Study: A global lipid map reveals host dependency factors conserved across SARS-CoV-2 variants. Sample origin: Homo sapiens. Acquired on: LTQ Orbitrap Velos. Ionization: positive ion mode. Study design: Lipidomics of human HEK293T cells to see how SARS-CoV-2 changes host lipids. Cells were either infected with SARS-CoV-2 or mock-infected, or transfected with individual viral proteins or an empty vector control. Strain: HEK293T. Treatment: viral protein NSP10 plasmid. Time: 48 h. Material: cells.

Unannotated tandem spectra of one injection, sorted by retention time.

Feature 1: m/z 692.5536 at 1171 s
strong (>30%): 184.0450
medium (5-30%): 185.0178 186.0044
weak (<5%): 451.2729 452.3002

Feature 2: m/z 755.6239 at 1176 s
strong (>30%): 184.0744
medium (5-30%): 185.0779 186.0787
weak (<5%): 184.0984 755.6263

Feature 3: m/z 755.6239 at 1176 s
strong (>30%): 183.9941
medium (5-30%): 185.0104 186.0445 696.5353

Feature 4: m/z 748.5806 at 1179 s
strong (>30%): 184.0744
medium (5-30%): 185.0779 186.0787

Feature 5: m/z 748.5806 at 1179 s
strong (>30%): 184.0283
medium (5-30%): 185.0415 186.0397
weak (<5%): 624.6292

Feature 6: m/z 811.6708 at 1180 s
strong (>30%): 184.0791 753.5305
medium (5-30%): 185.0311 186.0621 207.9510 528.3055 605.5505 627.6293 713.9063 714.6542 725.4966 768.3387 769.5768 794.6841

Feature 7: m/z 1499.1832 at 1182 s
strong (>30%): 746.5237 753.6117
medium (5-30%): 752.7613 760.6316 767.6471 929.5967 936.6611 1440.0522
weak (<5%): 747.4153

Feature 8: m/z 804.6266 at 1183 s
strong (>30%): 184.0746
medium (5-30%): 605.5524 619.5657 663.5356 687.8721
weak (<5%): 95.0863 102.0558 193.1582 323.9955 477.7140 539.3329 545.7004 646.1632 729.8836

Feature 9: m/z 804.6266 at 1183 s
strong (>30%): 605.6571 619.6749 663.5361 746.5793
medium (5-30%): 184.0593 631.5499 745.6116 761.5356
weak (<5%): 493.8583 768.6485

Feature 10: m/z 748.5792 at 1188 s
strong (>30%): 184.0745
medium (5-30%): 185.0781 186.0789 385.2759
weak (<5%): 364.2633 748.5840

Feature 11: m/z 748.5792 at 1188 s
strong (>30%): 184.0237 364.2414 385.2347
medium (5-30%): 185.0379 266.2988 730.4977
weak (<5%): 186.0769

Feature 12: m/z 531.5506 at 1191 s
strong (>30%): 271.3144
medium (5-30%): 105.0010 259.3139 289.3253
weak (<5%): 183.2318 316.2213 320.8694 324.0031 342.3591 353.0914 374.1106 433.6907 465.4235 513.5375

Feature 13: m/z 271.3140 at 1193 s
strong (>30%): 82.0895 240.1751 254.2294
medium (5-30%): 85.0934 96.1078 109.1263 121.0889 135.0937 165.0370 235.0923
weak (<5%): 66.9842 197.1930

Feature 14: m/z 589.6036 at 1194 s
strong (>30%): 513.7666 531.6125
medium (5-30%): 159.2055 167.1027 251.3082 327.2446 378.1334 530.4853 532.6320 572.0980
weak (<5%): 135.1680 163.0369 463.5234 535.5043

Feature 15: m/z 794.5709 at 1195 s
strong (>30%): 735.5527 736.1874
medium (5-30%): 184.0287 611.5272

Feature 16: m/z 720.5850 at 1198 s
strong (>30%): 184.0746
medium (5-30%): 185.0782 186.0790

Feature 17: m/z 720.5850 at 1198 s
strong (>30%): 184.0584
medium (5-30%): 185.0582 186.0624 677.5067

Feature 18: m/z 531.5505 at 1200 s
strong (>30%): 271.3145
medium (5-30%): 105.0010 149.9932 207.1264 227.8565 249.1055 259.3135 265.2739 270.7409 289.3253 333.1225 513.5403

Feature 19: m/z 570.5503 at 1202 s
strong (>30%): 225.1548 272.2798
medium (5-30%): 121.1471 135.1376 149.0976 254.2948 328.3157 496.5492
weak (<5%): 137.1349 151.1102 153.1063 158.1485 172.2079 207.1805

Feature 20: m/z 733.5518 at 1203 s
strong (>30%): 120.9669 164.0095 570.5512 592.5333
medium (5-30%): 145.9987 184.0745 448.2845 690.5107 733.5529
weak (<5%): 225.2229 272.2985 401.2090 419.2201 610.5436

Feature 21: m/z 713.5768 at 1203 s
strong (>30%): 572.5566
medium (5-30%): 570.5538 571.5529
weak (<5%): 184.0748 255.2908 475.3663 572.4785 625.4174

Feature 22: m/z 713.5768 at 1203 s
strong (>30%): 572.6252
medium (5-30%): 570.6780 571.7002
weak (<5%): 573.2404

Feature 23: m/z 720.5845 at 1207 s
strong (>30%): 184.0744
medium (5-30%): 185.0780 186.0788

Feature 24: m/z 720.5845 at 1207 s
strong (>30%): 184.0319
medium (5-30%): 185.0343 186.0386

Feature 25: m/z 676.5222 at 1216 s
strong (>30%): 311.2600 312.2636 313.2664
medium (5-30%): 266.2858 267.2888 364.2624 365.2670 366.2684 535.5127
weak (<5%): 95.0859 97.1025 135.1185 238.2276 268.2948

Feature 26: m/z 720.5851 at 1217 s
strong (>30%): 184.0745
medium (5-30%): 185.0781 186.0788

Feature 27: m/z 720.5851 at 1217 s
strong (>30%): 184.0066 185.0230
medium (5-30%): 186.0316
weak (<5%): 677.5931

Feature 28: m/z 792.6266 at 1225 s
strong (>30%): 651.5330 734.5584
medium (5-30%): 183.9431 606.7787 607.5648 650.9007 733.5777 749.5491 774.6094
weak (<5%): 605.6117 732.6823

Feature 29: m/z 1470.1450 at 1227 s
strong (>30%): 734.5907 735.6322 736.6142
medium (5-30%): 748.6395 749.6600 750.6538 918.7788 1411.1312
weak (<5%): 917.9657 919.7216

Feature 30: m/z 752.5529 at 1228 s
strong (>30%): 364.2892 365.2966 366.2955 388.3219 389.3316 391.3335 734.6075
medium (5-30%): 362.3172 363.3198 387.3570 390.3363 392.3096 611.5670 709.5020

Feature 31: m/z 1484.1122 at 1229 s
strong (>30%): 583.5690 735.6046 748.5519 750.6215 766.2402 1113.0101 1117.8700
medium (5-30%): 704.7727 737.7444 746.8531 747.6766 749.7410 932.7776 1116.8657

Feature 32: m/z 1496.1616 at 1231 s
strong (>30%): 734.5591 735.5656 736.5721 760.6655 761.6151 762.5574
medium (5-30%): 748.5950 749.5591 750.6301 774.5636 775.5621 776.6500 944.6528 1437.0294

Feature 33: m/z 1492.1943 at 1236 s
strong (>30%): 731.6404 732.6102 760.5918 761.5987 943.5941 944.6180
medium (5-30%): 730.8538 774.5692 775.6388
weak (<5%): 713.7187 745.7823 746.6590 914.7881 942.1482

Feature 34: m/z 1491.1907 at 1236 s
strong (>30%): 731.6733 760.6653 943.7108
medium (5-30%): 730.7531 760.0066 774.6295 942.9165
weak (<5%): 713.7849 745.7305 761.7025 944.3577

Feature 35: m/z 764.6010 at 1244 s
strong (>30%): 184.0746 185.0782 186.0790
medium (5-30%): 187.0824
weak (<5%): 188.0833

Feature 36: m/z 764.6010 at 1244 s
strong (>30%): 184.0242 185.0291 186.0190
medium (5-30%): 187.0558 623.5013 721.3212

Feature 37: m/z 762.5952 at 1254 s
strong (>30%): 184.0378
medium (5-30%): 185.0578 186.0620 378.2699 385.2654
weak (<5%): 719.5890 744.5117

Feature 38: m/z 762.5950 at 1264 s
strong (>30%): 184.0745
medium (5-30%): 185.0781 186.0788

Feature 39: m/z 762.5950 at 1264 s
strong (>30%): 184.0723
medium (5-30%): 185.0455 186.0754 506.3044 719.5369
weak (<5%): 441.3674 480.2275

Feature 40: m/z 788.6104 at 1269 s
strong (>30%): 184.0654
medium (5-30%): 185.0781 506.4100
weak (<5%): 186.1790 441.2750

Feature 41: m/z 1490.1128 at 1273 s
strong (>30%): 603.5606 604.3982 745.6582 746.5770
medium (5-30%): 605.9125 744.6262
weak (<5%): 606.7997 970.7756

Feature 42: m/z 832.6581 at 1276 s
strong (>30%): 774.6600
medium (5-30%): 633.6552 647.8825 691.6240 744.7524 745.7051 772.7632 773.7262 789.6286
weak (<5%): 184.1221 578.4651 709.6650 775.5398

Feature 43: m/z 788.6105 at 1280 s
strong (>30%): 184.0744
medium (5-30%): 185.0780 186.0788

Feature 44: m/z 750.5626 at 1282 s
strong (>30%): 184.0434
medium (5-30%): 185.0840 359.4341 364.3100 392.3587 626.5649 663.4769 706.5552 707.5405
weak (<5%): 186.1516 387.3723 390.2923 609.3326 625.6901

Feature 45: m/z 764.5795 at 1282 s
strong (>30%): 378.3188 387.3270
medium (5-30%): 404.3712 746.6241
weak (<5%): 184.0681 361.3618 623.7013 663.5048

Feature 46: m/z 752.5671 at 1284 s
strong (>30%): 363.3459 364.2933 389.3033 390.3041 611.5695
medium (5-30%): 734.6071
weak (<5%): 184.0756 266.2805 292.2921 610.7010 693.5381 708.5608 709.5434

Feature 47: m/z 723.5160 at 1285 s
strong (>30%): 146.9825 184.0743 185.0782 186.0785 599.5038 603.5370 625.5199
medium (5-30%): 120.9668 133.0868 187.0820 265.2536 577.5224 608.3922 680.4790

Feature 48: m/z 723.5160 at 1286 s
strong (>30%): 599.5760 625.5878 664.5657
medium (5-30%): 184.0308 603.4863 663.6439 680.5955 706.5802
weak (<5%): 185.1185 186.0157 577.6072 608.5544 679.6382 705.5561

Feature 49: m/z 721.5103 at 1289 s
strong (>30%): 184.0745 185.0779 186.0790
medium (5-30%): 133.0864 187.0821
weak (<5%): 291.2341 324.0061 679.4712

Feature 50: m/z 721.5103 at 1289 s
strong (>30%): 184.0228 185.0796 186.0617 663.4348 705.4382
medium (5-30%): 187.0798 367.1347 482.5686 538.5173 579.6218 598.7249 664.4232 678.7328 679.6042

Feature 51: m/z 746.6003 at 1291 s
strong (>30%): 184.0311
medium (5-30%): 185.0207 186.0124 605.5384
weak (<5%): 481.4587 505.4275 506.3683 604.6376

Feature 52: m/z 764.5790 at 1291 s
strong (>30%): 184.0744
medium (5-30%): 146.9826 185.0781 186.0791 359.2601 387.2915
weak (<5%): 93.0704 102.1283 119.0859 378.2786

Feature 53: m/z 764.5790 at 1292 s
strong (>30%): 184.0665 378.3204 387.3282 406.3630 746.6586
medium (5-30%): 185.0886 359.3473 392.3474 404.3572 462.4507 623.7321 639.6653 640.6017 734.3672

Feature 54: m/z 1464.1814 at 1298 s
strong (>30%): 720.5881 744.5428
medium (5-30%): 734.5923 758.6503 927.5421
weak (<5%): 903.7347 1405.0376

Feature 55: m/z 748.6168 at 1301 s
strong (>30%): 184.0103 705.4692
medium (5-30%): 185.0482 186.0717 386.2430 607.5158 625.4753
weak (<5%): 483.2762

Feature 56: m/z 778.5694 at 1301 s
strong (>30%): 386.2838 390.2917 392.2935 393.3034 394.2899 760.5670
medium (5-30%): 385.3329 387.2668 389.3220 637.5143 735.5950
weak (<5%): 759.6029

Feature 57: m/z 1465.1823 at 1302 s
strong (>30%): 720.6245 746.6819
medium (5-30%): 721.6669 734.6387 745.8496 760.5573 903.6460 929.7565
weak (<5%): 722.6498 744.8287 928.9082 1407.2314

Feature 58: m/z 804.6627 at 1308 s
strong (>30%): 184.0744 415.3238 663.5354
medium (5-30%): 93.0709 107.0869 120.9674 164.0093 185.0775 186.0799 292.3049 386.2812 390.2823 641.5645 745.5306

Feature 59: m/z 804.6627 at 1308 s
strong (>30%): 390.3036 415.3326 605.5634 663.6058 746.6306 761.5309
medium (5-30%): 184.0537 419.4332 619.5129 664.6689 745.4821 760.6314 762.7122 786.5938

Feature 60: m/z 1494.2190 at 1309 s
strong (>30%): 746.5695 747.5911 748.5830
medium (5-30%): 760.6479 761.5806 762.5691 930.5663 931.6229
weak (<5%): 929.5071 1434.2480 1435.1368

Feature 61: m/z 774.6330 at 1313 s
strong (>30%): 184.0174
medium (5-30%): 185.0217 731.4679
weak (<5%): 186.0143 633.6465

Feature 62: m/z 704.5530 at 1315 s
strong (>30%): 339.2912 340.2947 341.2978
medium (5-30%): 95.0860 184.0738 266.2843 267.2892 313.2741 314.2774 364.2629 365.2676 366.2691
weak (<5%): 135.1175 315.2804

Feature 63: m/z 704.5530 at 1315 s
strong (>30%): 340.3484 364.3117 365.3133 366.2958 686.5779
medium (5-30%): 339.3486 341.3402 391.3473 392.3522
weak (<5%): 267.3130 390.2757

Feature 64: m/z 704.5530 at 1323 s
strong (>30%): 364.2449 365.2922 366.2912 563.5421
medium (5-30%): 339.3070 340.3292 341.3072 392.3173 393.3076 394.3218 686.6006
weak (<5%): 311.2567 312.2991 685.8937

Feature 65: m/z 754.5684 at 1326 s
strong (>30%): 362.2542 392.2792 393.2811 394.2626 736.5113
medium (5-30%): 361.2614 363.2468 613.4348 711.4609
weak (<5%): 295.2630 695.4814

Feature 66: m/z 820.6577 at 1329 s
strong (>30%): 761.6541 762.5729
medium (5-30%): 184.1175 635.7004 679.5568 760.6042 777.3704
weak (<5%): 633.7277 678.5864 802.6262

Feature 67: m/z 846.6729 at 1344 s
strong (>30%): 661.6171 705.6208 788.6033
medium (5-30%): 786.6013 787.6251
weak (<5%): 704.8730

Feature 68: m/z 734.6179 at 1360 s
strong (>30%): 593.5994
medium (5-30%): 184.0739 636.5502
weak (<5%): 494.3607 555.4272 614.6187

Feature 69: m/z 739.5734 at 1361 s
strong (>30%): 264.3167 558.5959 559.6249 695.5511 696.5364
medium (5-30%): 163.9834 236.2584 265.2844 400.3051 560.6743 561.7058 576.6829 577.6169
weak (<5%): 414.3660

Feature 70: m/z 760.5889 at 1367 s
strong (>30%): 184.0205 619.5236
medium (5-30%): 605.5418

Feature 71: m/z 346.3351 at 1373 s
strong (>30%): 97.0869 121.0914 135.1118 149.0809 253.3050
medium (5-30%): 93.1114 98.0948 99.1024 107.0960 136.1599 139.0975 153.1422 158.1785 172.2115

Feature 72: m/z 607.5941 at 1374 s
strong (>30%): 300.3113 347.3622 348.3503 551.3266 572.6041 590.5923
medium (5-30%): 299.2577 301.2383 346.3678 495.3155 571.6176 589.8107
weak (<5%): 537.4839 573.2252

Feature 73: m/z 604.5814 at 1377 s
strong (>30%): 264.2975 569.5687 586.6331 587.5485 604.5878
medium (5-30%): 282.3416 299.3098 340.4026 574.6241
weak (<5%): 265.3320 336.3125 347.2626 348.4025 585.6110

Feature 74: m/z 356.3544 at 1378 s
strong (>30%): 131.1580 252.2328 266.9410 267.8598 294.3615 295.3459 308.2052 313.3352
medium (5-30%): 122.1532 249.1273 265.3255 271.1046 281.2549

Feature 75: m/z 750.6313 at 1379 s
strong (>30%): 184.0141
medium (5-30%): 185.0354 186.0461

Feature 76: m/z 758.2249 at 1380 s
strong (>30%): 149.0458 281.0527 299.0635 355.0720 359.0305 415.0391
medium (5-30%): 167.0564 221.0857 225.0443 239.0964 285.0114 341.0195 344.9785 429.0911

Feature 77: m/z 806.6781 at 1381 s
strong (>30%): 392.2936 415.3276
medium (5-30%): 421.3886 665.6110 788.5978
weak (<5%): 294.3477 420.4184 422.4471 497.4565 806.6791

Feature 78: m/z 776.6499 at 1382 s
strong (>30%): 184.0745
medium (5-30%): 164.0094 185.0780 186.0788 733.5186
weak (<5%): 120.9669 465.2407 635.5411 776.6519

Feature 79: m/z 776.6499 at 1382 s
strong (>30%): 184.0626 733.5884
medium (5-30%): 185.0566 414.3596 635.5926 653.6615 732.9294
weak (<5%): 186.1016 483.3073

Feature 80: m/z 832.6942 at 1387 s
strong (>30%): 184.0746 415.3214 774.5418
medium (5-30%): 155.1373 185.0780 186.0801 418.3103 472.8613 475.1498 594.2950 737.8132 750.5305 787.1202 830.6291

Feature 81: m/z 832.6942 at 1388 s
strong (>30%): 418.3282 691.5740 731.5757 774.5850
medium (5-30%): 415.2341 492.4674 523.2877 647.6648 730.7136 773.5231 775.6421 789.4053
weak (<5%): 592.3279 788.6605

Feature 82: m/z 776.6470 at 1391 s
strong (>30%): 184.0205
medium (5-30%): 185.0390 186.0420
weak (<5%): 732.4880

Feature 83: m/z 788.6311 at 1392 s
strong (>30%): 730.9397
medium (5-30%): 184.0597 392.3307 730.0801
weak (<5%): 589.5656

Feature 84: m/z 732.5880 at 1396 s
strong (>30%): 184.0745 339.2913 340.2946 341.2976 591.5740
medium (5-30%): 97.1017 294.3171 295.3211 367.3227 368.3263 369.3292 392.2947 393.2982 394.3008

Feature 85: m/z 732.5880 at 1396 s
strong (>30%): 591.6027
medium (5-30%): 340.3719 392.3678 393.3624 394.4445 714.6648
weak (<5%): 339.3622 341.3835 364.3448 365.3377 366.3151

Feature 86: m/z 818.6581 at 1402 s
strong (>30%): 184.0744
medium (5-30%): 185.0780 818.6533
weak (<5%): 125.0006 186.0788

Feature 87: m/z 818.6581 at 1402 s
strong (>30%): 183.9965
medium (5-30%): 185.0209
weak (<5%): 186.1078

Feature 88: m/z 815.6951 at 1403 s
strong (>30%): 184.0488
medium (5-30%): 185.0923 186.1494 756.6142 796.8109 797.7906
weak (<5%): 754.9396 755.6973

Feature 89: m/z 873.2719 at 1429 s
strong (>30%): 120.9671 164.0094 184.0744 731.5998 732.6018
medium (5-30%): 146.9832 709.6164 710.6245 788.5637 791.5807 814.5872 815.5714 829.5763 830.5847

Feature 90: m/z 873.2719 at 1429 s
strong (>30%): 731.5519 732.5811 790.6495 813.5827 814.5719 829.5043 830.5316
medium (5-30%): 788.5029 791.5916 812.7504 815.6338
weak (<5%): 749.6778 750.6477 854.6324

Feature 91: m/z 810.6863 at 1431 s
strong (>30%): 146.9826 164.0095 184.0745 262.2549 627.6081 751.5773
medium (5-30%): 120.9668 207.9989 264.2708 605.5635 626.5884 627.5273 647.5995 669.5839
